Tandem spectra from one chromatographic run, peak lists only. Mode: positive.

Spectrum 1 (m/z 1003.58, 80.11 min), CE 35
mz         Abund
---------------------
350.78     10
361.46     9
381.79     16
484.25     6
502.26     100
614.00     7

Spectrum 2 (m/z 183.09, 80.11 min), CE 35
mz         Abund
---------------------
128.98     8
146.83     49
164.87     100

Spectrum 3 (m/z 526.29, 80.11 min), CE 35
mz         Abund
---------------------
293.43     4
311.33     5
385.30     46
465.30     4
508.19     100

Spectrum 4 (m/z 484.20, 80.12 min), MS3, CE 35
mz         Abund
---------------------
175.18     4
199.25     6
203.13     4
245.17     3
259.08     7
269.27     22
287.32     62
330.42     25
348.42     4
441.35     100
466.36     6

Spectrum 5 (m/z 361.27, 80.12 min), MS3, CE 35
mz         Abund
---------------------
104.96     14
106.94     10
116.93     24
118.82     30
120.85     5
129.05     12
131.09     51
133.13     16
142.96     8
147.01     6
157.10     21
161.05     28
162.92     9
171.04     24
174.89     15
185.32     17
187.08     23
189.19     17
191.16     5
195.09     4
197.22     20
201.06     6
203.26     90
205.06     11
213.20     15
215.33     27
219.00     8
229.44     15
231.23     9
241.34     5
259.27     8
269.27     100
287.37     46
299.55     4
305.39     7
343.41     20

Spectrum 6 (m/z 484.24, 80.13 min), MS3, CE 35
mz         Abund
---------------------
158.82     7
184.40     5
189.12     11
220.62     10
259.50     6
269.40     43
287.39     35
293.22     10
294.22     9
330.23     5
401.80     13
441.28     100
453.40     19
466.64     8

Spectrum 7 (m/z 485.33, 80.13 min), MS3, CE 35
mz         Abund
---------------------
269.63     8
270.26     11
286.48     3
287.21     7
288.33     34
331.40     8
359.87     5
441.36     16
442.28     100
467.35     4

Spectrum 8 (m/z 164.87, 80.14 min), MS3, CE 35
mz         Abund
---------------------
128.94     22
146.87     100

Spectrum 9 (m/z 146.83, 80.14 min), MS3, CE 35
mz         Abund
---------------------
68.99      100
110.97     22
128.86     45

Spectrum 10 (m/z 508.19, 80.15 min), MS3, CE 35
mz         Abund
---------------------
148.79     5
152.96     14
167.31     3
187.20     13
195.12     6
199.28     8
200.92     6
209.15     13
213.20     4
226.98     7
229.18     13
231.12     8
237.59     7
267.33     18
269.31     6
271.20     9
293.20     58
311.19     100
352.38     18
354.43     33
382.37     6
383.41     7
411.11     7
421.17     28
426.33     6
465.34     97
479.47     8
480.37     8
490.28     4
491.95     10

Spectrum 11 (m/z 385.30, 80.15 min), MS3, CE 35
mz         Abund
---------------------
119.24     68
121.47     64
128.82     17
130.93     47
133.23     73
141.16     66
145.10     24
147.06     100
183.24     18
225.49     52

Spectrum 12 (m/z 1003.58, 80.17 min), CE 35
mz         Abund
---------------------
484.09     62
502.54     100
593.44     28
985.00     100

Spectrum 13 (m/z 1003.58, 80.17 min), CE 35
mz         Abund
---------------------
362.45     14
485.27     19
502.18     75
503.30     100
727.01     9
968.71     11

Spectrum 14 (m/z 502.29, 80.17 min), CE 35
mz         Abund
---------------------
270.27     4
288.38     3
361.33     9
362.33     39
363.34     20
442.28     8
443.31     5
485.26     100
486.26     69

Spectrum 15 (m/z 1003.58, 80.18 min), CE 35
mz         Abund
---------------------
282.60     6
484.22     24
502.66     100
503.63     49
504.74     5
636.58     5

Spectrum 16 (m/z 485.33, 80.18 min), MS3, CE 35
mz         Abund
---------------------
165.05     3
172.10     3
269.12     7
270.19     11
287.55     7
288.43     25
330.29     4
331.45     14
360.42     4
441.20     11
442.24     100

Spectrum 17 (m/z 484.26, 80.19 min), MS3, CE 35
mz         Abund
---------------------
189.18     4
203.14     5
259.25     3
269.22     29
287.30     47
330.30     20
441.36     100
455.57     4

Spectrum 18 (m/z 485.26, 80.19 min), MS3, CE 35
mz         Abund
---------------------
217.32     28
269.46     78
270.38     85
287.34     100
288.27     34
442.30     16

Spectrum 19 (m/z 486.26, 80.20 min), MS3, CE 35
mz         Abund
---------------------
199.13     8
202.97     4
204.19     6
220.27     3
244.45     4
258.98     6
269.31     9
270.23     14
271.26     22
287.16     7
288.71     8
289.41     15
293.14     3
303.27     3
330.23     10
331.29     6
332.51     7
334.18     4
362.30     3
387.37     4
442.42     28
443.33     100
458.58     4
467.95     4

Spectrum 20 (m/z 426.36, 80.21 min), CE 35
mz         Abund
---------------------
135.06     3
138.86     5
148.92     7
153.07     7
157.13     8
163.15     6
167.19     13
177.15     7
181.24     9
191.14     8
195.20     8
209.06     13
227.04     17
241.10     27
247.23     48
255.04     22
265.24     100
269.18     37
283.16     52
297.19     75
311.14     28
325.28     10
367.21     99

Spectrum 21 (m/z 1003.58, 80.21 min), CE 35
mz         Abund
---------------------
361.59     9
484.33     16
502.37     100
856.36     8
955.81     14

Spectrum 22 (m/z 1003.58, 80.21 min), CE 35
mz         Abund
---------------------
361.53     4
397.16     5
484.32     28
502.18     100
503.06     24
610.80     3
670.13     9
948.10     8
986.20     6

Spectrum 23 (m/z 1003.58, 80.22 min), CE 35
mz         Abund
---------------------
484.45     63
485.19     89
501.90     16
502.92     79
504.11     100
697.59     33
716.72     45
772.25     38
831.60     19

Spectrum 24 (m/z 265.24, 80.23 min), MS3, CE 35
mz         Abund
---------------------
63.09      4
83.06      3
97.16      16
148.80     3
165.12     14
167.21     5
177.17     14
195.03     10
221.13     7
247.17     100
250.26     15

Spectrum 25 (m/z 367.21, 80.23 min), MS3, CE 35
mz         Abund
---------------------
162.96     13
182.95     33
198.69     7
241.22     59
255.40     21
265.32     25
283.16     40
296.96     37
311.47     100
332.55     12

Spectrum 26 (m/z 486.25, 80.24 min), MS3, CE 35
mz         Abund
---------------------
163.71     8
259.10     5
270.55     6
271.35     19
287.26     19
288.15     10
289.21     28
330.23     4
331.33     11
347.34     3
359.32     5
441.14     4
442.52     19
443.40     100
457.40     4

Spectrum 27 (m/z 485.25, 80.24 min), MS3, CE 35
mz         Abund
---------------------
148.99     4
154.96     4
157.04     5
189.22     3
200.33     7
203.19     6
229.24     5
236.17     3
245.99     5
260.27     5
269.35     14
270.34     33
284.17     6
287.32     18
288.34     80
296.45     4
319.25     4
331.30     36
332.03     4
372.29     6
373.15     6
441.44     26
442.37     100
467.59     12

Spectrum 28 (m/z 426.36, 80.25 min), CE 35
mz         Abund
---------------------
135.09     7
144.12     4
149.00     13
153.04     8
157.03     15
163.07     7
167.15     9
177.09     14
181.27     9
191.16     17
195.22     8
198.98     4
205.15     7
209.20     11
212.89     7
223.21     11
227.10     17
241.13     22
247.24     63
255.20     32
265.23     68
269.21     32
283.17     52
297.17     36
311.23     36
325.21     6
367.22     100

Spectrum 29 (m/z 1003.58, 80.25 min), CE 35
mz         Abund
---------------------
361.52     21
446.36     7
485.41     9
502.11     100
503.04     74
676.69     10
734.52     3
840.35     9
864.68     4
942.31     13

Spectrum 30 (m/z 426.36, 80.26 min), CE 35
mz         Abund
---------------------
135.06     18
149.09     13
156.90     17
163.07     12
167.11     9
170.90     10
177.17     11
178.22     10
181.15     13
195.26     13
196.23     7
208.94     13
212.98     21
223.20     10
227.09     15
241.16     25
242.31     10
247.17     35
248.25     30
255.23     24
256.11     17
265.15     66
266.26     45
269.12     42
270.23     14
283.13     34
284.12     33
297.21     25
298.24     23
311.23     27
312.33     27
325.05     9
326.26     14
351.32     16
367.19     81
368.26     100

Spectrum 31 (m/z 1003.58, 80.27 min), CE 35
mz         Abund
---------------------
485.46     11
502.26     100
503.36     81
540.24     21
541.07     10
633.60     19
823.02     26
843.75     15
955.26     11

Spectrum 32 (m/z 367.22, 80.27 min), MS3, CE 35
mz         Abund
---------------------
103.65     8
149.08     5
157.30     6
227.00     12
241.41     30
247.21     15
255.18     31
265.34     50
269.31     13
283.30     62
297.30     100
311.36     21
325.02     11

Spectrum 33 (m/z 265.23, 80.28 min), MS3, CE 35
mz         Abund
---------------------
83.63      5
94.89      9
122.98     13
125.15     5
132.95     7
135.05     15
149.04     23
164.94     5
177.10     11
180.99     3
209.25     11
237.03     12
247.40     100

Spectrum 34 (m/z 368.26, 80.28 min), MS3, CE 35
mz         Abund
---------------------
153.34     51
157.02     22
157.90     34
178.95     86
241.11     17
242.20     15
248.44     21
255.00     8
255.93     94
266.38     10
269.37     100
270.34     15
283.22     14
284.22     19
297.36     18
298.44     44
312.38     53
325.39     32

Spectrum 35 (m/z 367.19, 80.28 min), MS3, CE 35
mz         Abund
---------------------
150.76     8
157.08     19
166.93     13
226.94     9
237.03     59
247.36     64
255.16     39
265.24     100
269.02     46
283.07     89
297.37     91
310.97     28
311.59     18
325.33     43
349.17     9

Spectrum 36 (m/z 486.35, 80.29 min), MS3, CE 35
mz         Abund
---------------------
163.06     4
177.93     4
187.16     7
189.15     7
203.21     8
269.37     5
271.37     22
287.44     7
288.69     9
289.42     34
319.40     3
321.26     3
330.68     6
331.32     5
332.53     7
359.40     5
373.31     5
442.52     13
443.34     100
467.98     7

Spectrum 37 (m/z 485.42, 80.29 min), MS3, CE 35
mz         Abund
---------------------
154.93     4
270.33     31
287.51     11
288.32     34
331.33     20
332.28     4
362.51     5
424.41     3
442.26     100
467.28     5

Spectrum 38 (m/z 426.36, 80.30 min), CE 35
mz         Abund
---------------------
139.00     5
144.09     4
149.10     5
153.03     6
156.93     21
162.97     10
167.09     11
177.05     17
181.04     18
191.08     5
195.06     13
199.00     3
209.23     4
213.23     10
227.15     18
241.12     17
247.26     48
255.17     20
265.20     94
269.19     40
283.17     52
297.25     45
311.28     23
325.10     24
367.36     100

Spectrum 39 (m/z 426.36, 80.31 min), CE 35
mz         Abund
---------------------
136.03     13
144.25     11
149.04     14
149.90     11
152.98     16
156.94     23
167.20     16
177.13     17
182.19     12
195.00     14
209.31     27
213.89     10
227.22     14
241.20     25
242.15     18
247.24     69
248.17     65
255.14     29
256.26     13
265.28     86
266.26     43
269.24     58
270.15     12
283.16     43
284.19     70
297.22     54
298.26     21
311.23     49
312.09     31
325.13     17
326.32     11
331.24     12
351.33     31
367.28     100
368.35     87
408.92     13

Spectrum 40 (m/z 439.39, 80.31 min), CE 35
mz         Abund
---------------------
334.18     4
380.36     100

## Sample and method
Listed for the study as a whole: food metagenome, blank sample
Instrument: LTQ-FT (Thermo Fisher Scientific)
Run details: organism: food metagenome; food: Pork hum
Study: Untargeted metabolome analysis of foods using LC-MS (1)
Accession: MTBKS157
